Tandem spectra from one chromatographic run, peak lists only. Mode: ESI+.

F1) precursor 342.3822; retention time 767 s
{149.097(6); 171.115(4); 191.108(5); 215.165(12); 219.103(4); 229.160(10); 247.171(10); 253.181(6); 257.155(19); 267.124(4); 269.176(9); 271.192(22); 275.166(88); 276.169(17); 277.182(5); 279.197(51); 280.201(9); 283.192(4); 285.208(7); 293.177(100); 293.213(4); 294.180(20); 297.208(7); 311.187(17); 311.224(4); 325.203(97); 326.206(18); 333.249(7)}

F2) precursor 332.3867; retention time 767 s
{187.149(12); 189.165(7); 205.160(38); 206.163(6); 207.176(14); 208.179(2); 233.155(3); 237.186(100); 238.190(18); 239.202(9); 251.166(11); 265.181(9); 269.176(4); 283.192(23); 284.195(5); 315.218(8)}

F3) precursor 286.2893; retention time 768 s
{175.149(5); 189.165(5); 191.144(2); 191.181(4); 193.160(3); 195.103(3); 195.139(3); 201.165(3); 207.176(15); 208.207(6); 209.191(3); 217.160(3); 219.139(23); 220.143(2); 221.155(4); 235.171(14); 236.174(2); 236.202(8); 237.186(100); 238.190(17); 251.166(8); 252.169(4); 253.181(4); 254.213(62); 255.216(10); 257.176(3); 269.176(9); 271.192(3)}

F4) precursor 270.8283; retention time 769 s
{149.133(7); 159.118(14); 163.076(5); 163.149(17); 173.134(26); 175.149(7); 177.092(7); 181.160(88); 182.163(12); 183.118(8); 191.144(56); 192.148(10); 193.160(7); 195.139(23); 201.129(26); 207.176(8); 209.155(27); 219.139(100); 220.143(16); 221.155(5); 235.171(5); 237.150(62); 238.153(9); 251.166(6); 255.161(50); 256.164(10); 257.176(5); 269.176(8)}

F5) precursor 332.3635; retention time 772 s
{187.149(12); 189.165(16); 190.168(2); 197.155(2); 203.129(4); 205.160(21); 206.163(3); 207.176(23); 208.179(3); 217.196(2); 223.171(4); 233.155(4); 235.207(2); 237.186(100); 238.190(17); 239.202(10); 251.166(29); 252.169(5); 265.181(8); 269.176(9); 281.213(5); 283.192(48); 284.195(8); 285.171(3); 315.218(8)}

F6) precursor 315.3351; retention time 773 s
{161.133(7); 167.108(8); 187.149(80); 188.153(18); 189.165(39); 203.129(8); 205.160(87); 206.163(11); 207.176(66); 208.179(7); 215.144(12); 217.196(8); 223.171(13); 233.155(25); 237.186(100); 238.190(15); 239.202(24); 249.186(8); 251.166(59); 252.169(13); 255.161(8); 265.145(8); 265.181(6); 267.197(86); 268.200(12); 269.176(19); 283.192(12); 284.196(17)}

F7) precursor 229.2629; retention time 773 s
{151.149(65); 152.152(7); 161.133(100); 162.137(15); 169.160(6); 176.970(4); 179.144(53); 180.148(4); 187.149(19); 197.155(19); 205.160(19); 207.176(4); 215.165(32); 216.169(7)}

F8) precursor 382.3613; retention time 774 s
{151.149(11); 161.133(30); 173.155(100); 174.158(9); 175.134(17); 205.160(10); 231.197(15); 233.176(6); 237.186(7); 251.166(6); 275.202(6); 317.177(5); 317.213(5); 319.265(6); 321.208(9); 331.192(6); 333.172(6); 333.208(5); 335.188(6); 335.224(7); 345.208(5); 349.203(5); 363.219(9); 365.198(7); 365.234(5); 365.292(73); 366.295(14); 367.214(5)}

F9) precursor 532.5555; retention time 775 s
{161.133(2); 165.796(9); 166.131(3); 231.197(2); 251.163(9); 259.156(13); 260.159(2); 305.174(4); 313.276(19); 314.279(3); 485.256(2); 497.386(100); 498.390(32); 499.272(2); 499.393(5); 513.288(2); 515.267(3); 515.303(2); 517.282(3); 517.319(2)}

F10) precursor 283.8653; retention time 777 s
{149.097(6); 157.051(7); 163.076(5); 163.149(9); 173.134(12); 177.092(7); 181.087(7); 187.149(13); 189.165(21); 191.144(15); 195.103(17); 205.160(30); 207.176(11); 209.119(6); 209.155(11); 215.144(9); 217.160(11); 223.171(7); 233.155(31); 234.158(5); 235.171(100); 236.174(16); 247.171(12); 251.166(12); 253.181(19); 265.181(10); 267.197(9); 271.192(5)}

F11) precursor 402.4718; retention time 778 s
{173.134(8); 191.144(8); 195.103(17); 209.119(7); 209.155(19); 247.171(20); 251.166(16); 253.181(11); 265.182(8); 275.202(17); 284.196(8); 285.205(9); 303.197(32); 304.201(7); 307.228(6); 321.208(40); 322.211(8); 335.224(100); 336.227(20); 353.195(9); 353.234(36); 354.238(9); 355.214(7); 367.250(29); 368.253(8); 385.203(7); 387.219(8); 389.198(8)}

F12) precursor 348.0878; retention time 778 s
{157.087(27); 157.123(20); 161.082(15); 173.134(17); 175.098(28); 187.149(19); 189.113(20); 191.144(20); 195.103(13); 203.129(18); 213.150(31); 251.202(14); 265.182(16); 267.161(13); 275.202(16); 278.221(21); 279.197(17); 281.176(19); 281.213(12); 285.205(16); 297.208(26); 299.187(13); 303.197(26); 310.248(13); 315.197(13); 317.198(12); 328.265(34); 346.276(100)}

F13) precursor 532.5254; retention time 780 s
{165.796(9); 176.970(3); 259.156(20); 260.159(3); 313.276(28); 314.279(5); 381.227(4); 485.256(4); 497.257(3); 497.386(100); 498.390(34); 499.272(3); 499.392(4); 515.267(5); 515.304(4); 517.282(6); 517.318(3)}

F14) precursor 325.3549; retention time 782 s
{209.119(17); 210.122(2); 237.114(100); 238.117(15); 263.166(3); 269.140(21); 270.143(3); 283.192(10); 291.161(12); 292.164(3); 293.177(20); 294.180(4)}

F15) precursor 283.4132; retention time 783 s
{157.051(43); 161.133(19); 163.149(33); 165.165(18); 167.071(19); 173.134(45); 179.144(23); 181.087(48); 187.149(39); 189.165(43); 191.108(16); 191.144(38); 205.160(98); 207.139(31); 207.176(32); 209.155(48); 215.144(28); 217.160(15); 223.171(27); 233.155(100); 234.158(14); 235.171(42); 247.171(27); 249.186(23); 251.166(41); 253.181(16); 265.181(31); 267.197(14)}

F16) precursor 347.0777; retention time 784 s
{155.108(6); 176.970(7); 207.139(8); 219.176(10); 233.155(11); 235.171(8); 239.166(6); 247.171(8); 251.202(59); 252.205(10); 263.202(9); 265.181(15); 269.177(10); 271.171(7); 271.192(7); 279.197(14); 279.233(7); 297.208(40); 298.211(11); 299.187(17); 328.265(35); 329.234(7); 329.269(6); 345.169(100); 345.205(16)}

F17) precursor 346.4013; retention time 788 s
{200.202(61); 201.165(11); 202.168(2); 203.181(8); 219.176(28); 220.179(4); 221.191(13); 222.195(2); 247.171(2); 251.202(100); 252.205(19); 253.218(12); 254.221(2); 265.181(20); 266.185(3); 279.197(5); 283.192(4); 297.208(32); 298.211(6); 328.265(3); 329.234(9); 330.238(2)}

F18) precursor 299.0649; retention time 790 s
{149.133(6); 151.113(5); 155.108(8); 165.128(6); 165.165(6); 169.123(9); 189.165(11); 201.165(9); 203.181(46); 204.184(8); 219.176(5); 221.191(100); 222.195(16); 231.176(11); 233.228(8); 235.171(15); 239.202(14); 243.212(6); 249.186(61); 250.190(10); 261.223(6); 265.181(6); 267.197(23); 268.229(5); 279.234(24); 280.237(6); 281.213(5); 285.208(23)}

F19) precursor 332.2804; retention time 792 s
{166.123(6); 251.166(35); 252.169(5); 269.176(100); 270.180(16); 281.213(6); 283.192(33); 284.195(7); 299.224(6); 315.219(10); 315.237(2); 321.208(2)}

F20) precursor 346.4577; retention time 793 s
{201.165(12); 203.181(13); 217.145(3); 219.176(16); 220.179(3); 221.191(18); 222.195(3); 247.171(6); 251.166(9); 251.202(100); 252.205(18); 253.218(11); 265.181(26); 266.185(5); 269.176(21); 279.197(6); 283.192(8); 295.229(3); 297.208(46); 298.211(9); 299.187(3); 315.219(14); 328.265(3); 329.234(7)}

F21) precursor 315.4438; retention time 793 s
{161.133(10); 169.106(11); 175.149(8); 189.165(9); 201.165(8); 203.181(45); 217.196(34); 221.191(94); 222.195(7); 223.171(11); 229.127(9); 233.155(14); 235.171(8); 235.207(14); 247.171(10); 249.186(38); 251.166(37); 251.202(13); 252.169(8); 265.181(55); 267.197(23); 269.176(52); 279.197(22); 279.234(10); 281.213(21); 285.208(16); 297.208(17); 313.237(100)}

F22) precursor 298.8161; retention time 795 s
{203.181(9); 213.165(3); 221.191(6); 231.176(8); 247.171(2); 249.186(100); 250.190(17); 250.218(2); 265.181(3); 267.197(17); 268.200(3); 268.229(21); 269.232(3); 281.213(4); 283.192(2); 285.208(4)}

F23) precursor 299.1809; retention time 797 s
{195.139(5); 203.181(8); 213.165(3); 221.191(6); 231.176(7); 243.197(3); 249.186(100); 250.190(18); 255.161(2); 265.179(5); 267.197(14); 268.201(2); 268.229(8); 281.213(3); 285.208(3)}

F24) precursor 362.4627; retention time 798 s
{157.087(10); 171.103(6); 171.139(6); 175.098(9); 185.118(4); 189.113(17); 203.129(16); 203.181(6); 217.145(5); 229.145(5); 243.197(7); 249.186(100); 263.202(5); 265.179(5); 265.218(3); 267.197(3); 268.229(7); 281.176(6); 285.208(5); 295.192(6); 295.229(5); 298.349(14); 311.224(3); 313.203(6); 315.197(4); 331.213(9); 345.208(2); 345.229(5)}

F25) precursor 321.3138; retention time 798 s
{149.133(44); 175.098(39); 176.970(19); 185.155(32); 189.113(44); 195.139(23); 203.129(32); 203.181(27); 229.145(18); 249.186(27); 257.228(30); 263.202(26); 267.197(41); 273.186(28); 285.223(55); 287.166(21); 289.181(24); 291.197(18); 298.349(57); 303.234(90); 304.237(19); 319.190(100); 319.226(40)}

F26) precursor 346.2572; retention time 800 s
{175.149(2); 247.171(2); 263.202(4); 265.181(56); 266.185(10); 283.192(100); 284.195(17); 295.229(5); 297.208(52); 298.211(11); 328.265(3)}

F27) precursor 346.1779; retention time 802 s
{153.128(3); 185.155(4); 247.171(3); 265.181(56); 266.185(8); 281.176(5); 283.192(100); 284.195(16); 291.255(5); 295.192(4); 295.229(4); 297.208(51); 298.211(9); 313.237(7); 328.266(3)}

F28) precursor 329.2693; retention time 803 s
{201.165(2); 211.149(2); 229.160(2); 237.186(4); 247.171(7); 263.202(10); 264.205(2); 265.181(66); 266.185(10); 281.213(22); 282.216(4); 283.192(100); 284.195(7); 295.229(6); 297.208(28); 313.236(9); 313.241(3)}

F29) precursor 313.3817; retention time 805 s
{155.108(6); 157.120(6); 165.128(6); 176.970(6); 185.155(7); 203.181(8); 217.196(9); 223.171(6); 227.181(13); 233.155(7); 235.207(9); 245.191(36); 246.195(9); 249.186(10); 253.218(7); 261.186(15); 263.202(100); 264.205(16); 265.182(10); 267.197(7); 279.197(11); 279.233(6); 281.213(45); 282.216(6); 283.171(6); 295.229(7); 297.208(8); 299.223(19)}

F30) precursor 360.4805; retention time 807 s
{153.092(5); 169.123(4); 171.139(3); 185.118(3); 203.129(11); 215.181(9); 217.196(8); 227.166(4); 233.191(15); 234.195(4); 235.207(12); 261.187(8); 265.218(85); 266.221(17); 267.233(11); 279.197(57); 280.201(11); 291.255(9); 293.213(8); 297.208(3); 311.224(100); 312.227(21); 313.236(3); 343.250(16); 344.253(4); 345.208(3); 346.261(5); 351.217(7)}

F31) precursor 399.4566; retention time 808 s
{199.074(76); 200.078(6); 225.090(3); 243.101(2); 299.164(100); 300.167(15)}

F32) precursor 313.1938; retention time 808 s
{199.074(100); 200.078(4); 243.101(6); 263.202(3); 279.197(3); 300.167(29)}

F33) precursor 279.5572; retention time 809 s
{176.970(8); 199.074(31); 200.078(100); 201.165(10); 246.180(14); 247.171(43); 248.174(8); 249.186(14); 263.202(16)}

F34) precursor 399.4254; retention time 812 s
{199.074(100); 200.078(6); 225.090(3); 243.101(2); 299.164(73); 300.167(10); 343.250(5); 361.224(9); 361.280(7); 365.232(4); 366.235(3); 367.211(2)}

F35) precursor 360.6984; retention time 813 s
{185.082(100); 186.085(10); 200.078(4); 215.181(4); 217.145(2); 217.196(3); 231.161(3); 233.191(7); 235.207(4); 259.156(10); 265.218(26); 266.221(5); 267.233(3); 279.197(7); 297.208(3); 300.167(3); 311.224(13); 312.227(3); 343.250(3)}

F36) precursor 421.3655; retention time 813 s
{185.082(100); 186.085(9); 200.078(3); 215.181(4); 259.156(9); 300.167(4); 419.243(4); 419.279(4)}

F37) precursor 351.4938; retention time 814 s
{176.970(21); 185.082(54); 195.124(51); 259.156(37); 271.171(32); 275.202(23); 289.182(30); 303.197(29); 319.229(22); 333.208(19); 335.281(27); 336.198(36); 349.201(31); 349.237(100)}

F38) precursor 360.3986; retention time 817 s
{185.082(12); 189.113(18); 203.129(19); 215.181(14); 217.196(11); 233.191(16); 235.207(19); 243.161(9); 245.176(11); 257.213(18); 259.192(9); 261.186(13); 265.218(100); 266.221(18); 267.234(11); 279.197(48); 280.201(9); 293.213(9); 297.208(29); 309.244(8); 311.224(76); 312.227(16); 313.203(10); 343.250(42); 353.235(10); 356.282(23); 357.266(8); 357.285(9)}

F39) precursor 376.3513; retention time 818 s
{157.087(11); 157.123(8); 171.103(39); 175.098(13); 185.118(13); 185.155(8); 189.113(100); 190.117(9); 203.129(65); 204.132(8); 217.145(34); 231.160(8); 243.161(28); 267.197(8); 279.197(23); 279.234(12); 293.213(6); 295.192(9); 299.224(6); 307.229(8); 325.203(10); 325.239(16); 327.219(11); 345.229(50); 346.233(11); 356.282(25); 359.245(16); 365.232(15)}

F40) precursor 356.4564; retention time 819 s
{157.087(37); 171.103(41); 176.970(36); 227.129(56); 277.181(60); 279.233(37); 291.234(38); 307.228(32); 309.208(43); 309.244(100); 354.208(32); 354.235(64)}

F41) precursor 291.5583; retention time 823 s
{151.097(100); 173.134(9); 176.970(7); 181.160(9); 191.144(8); 213.186(13); 215.181(7); 219.139(11); 223.171(10); 261.186(15); 263.202(40); 289.179(11)}

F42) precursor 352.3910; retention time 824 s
{151.097(5); 176.970(3); 177.113(19); 185.191(5); 195.124(52); 196.127(6); 217.145(5); 221.046(4); 229.218(15); 263.202(3); 271.171(4); 277.218(3); 289.182(6); 291.195(3); 291.255(3); 294.214(4); 303.197(6); 305.213(3); 319.228(3); 321.208(3); 333.244(4); 335.281(100); 336.285(21); 350.240(9); 350.277(9)}

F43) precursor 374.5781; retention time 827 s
{185.155(4); 187.146(6); 201.150(4); 217.145(5); 247.207(9); 249.223(5); 267.197(5); 271.228(4); 273.208(6); 275.202(12); 279.234(56); 280.237(12); 281.249(5); 289.218(4); 293.213(44); 294.216(10); 297.244(4); 307.229(17); 311.224(15); 323.260(9); 325.239(100); 326.243(24); 327.219(11); 327.254(5); 341.271(5); 344.282(4); 357.266(14); 366.235(5)}

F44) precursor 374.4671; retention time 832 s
{169.123(2); 183.139(6); 185.155(3); 197.155(5); 217.145(2); 229.196(12); 230.200(2); 231.212(6); 247.207(20); 248.210(4); 249.223(14); 250.226(2); 265.218(2); 275.202(6); 279.234(100); 280.237(19); 281.249(14); 282.253(2); 293.213(22); 294.216(4); 307.229(6); 311.224(3); 325.239(49); 326.243(11); 343.250(2); 357.266(12); 358.269(3)}

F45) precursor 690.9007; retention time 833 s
{166.824(9); 167.159(4); 250.236(5); 250.737(2); 482.459(4); 500.470(100); 501.474(37); 502.477(6); 514.486(2); 672.508(6); 673.512(2)}

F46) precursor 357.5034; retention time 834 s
{181.160(3); 183.139(4); 197.155(2); 213.186(4); 229.196(9); 231.212(2); 247.207(10); 248.210(2); 249.223(5); 251.202(3); 253.145(2); 261.186(4); 265.218(2); 275.202(4); 279.197(41); 279.234(11); 280.237(10); 281.249(5); 289.218(2); 293.213(5); 297.208(100); 307.229(5); 307.265(3); 309.208(5); 309.244(6); 311.224(46); 325.239(3); 355.248(6)}

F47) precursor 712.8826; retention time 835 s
{176.970(35); 237.837(100); 356.252(80); 502.477(63)}

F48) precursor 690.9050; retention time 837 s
{166.824(9); 167.159(3); 250.236(5); 273.208(3); 295.190(2); 361.280(2); 482.460(4); 500.470(100); 501.474(35); 502.477(6); 514.486(2); 672.508(5); 673.512(2)}

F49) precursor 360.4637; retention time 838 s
{174.129(13); 176.970(2); 245.176(2); 261.186(4); 273.208(3); 277.218(9); 279.197(35); 280.201(6); 281.213(2); 290.143(4); 291.234(4); 293.213(2); 295.190(2); 297.208(100); 298.211(19); 305.167(12); 306.170(2); 309.208(2); 309.244(10); 310.248(3); 311.224(36); 312.227(9); 313.182(2); 343.250(17)}

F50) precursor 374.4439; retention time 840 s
{169.123(4); 171.103(5); 183.139(4); 189.113(9); 197.155(4); 203.129(7); 217.145(4); 229.196(13); 231.161(4); 231.212(7); 247.207(16); 249.223(18); 259.192(4); 265.218(6); 275.202(13); 279.234(100); 280.237(20); 281.249(12); 293.213(49); 294.216(8); 307.229(7); 311.224(25); 312.227(5); 323.260(6); 325.239(91); 326.243(19); 327.219(7); 357.266(10)}

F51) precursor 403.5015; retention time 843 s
{157.014(85); 158.017(5); 185.082(89); 186.085(9); 213.077(60); 214.080(6); 217.036(100); 218.039(9); 259.156(69); 260.159(10); 269.140(9); 273.099(34); 274.102(4); 281.138(4); 295.190(5); 329.162(7); 335.260(4); 353.271(3); 361.224(5); 366.199(4); 401.232(3)}

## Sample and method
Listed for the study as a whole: Synechococcus, environmental samples
Mass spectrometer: solariX
Preparation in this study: Solid-phase extraction of DOM (PPL), LC-MS/MS in positive mode on a solariX instrument.
Sample: material: marine dissolved organic matter extract; method: positive mode MS2, solariX
Study: DOM Interlab-LCMS 2021- Lab 023
Tags: DOM, Interlab Study
Repository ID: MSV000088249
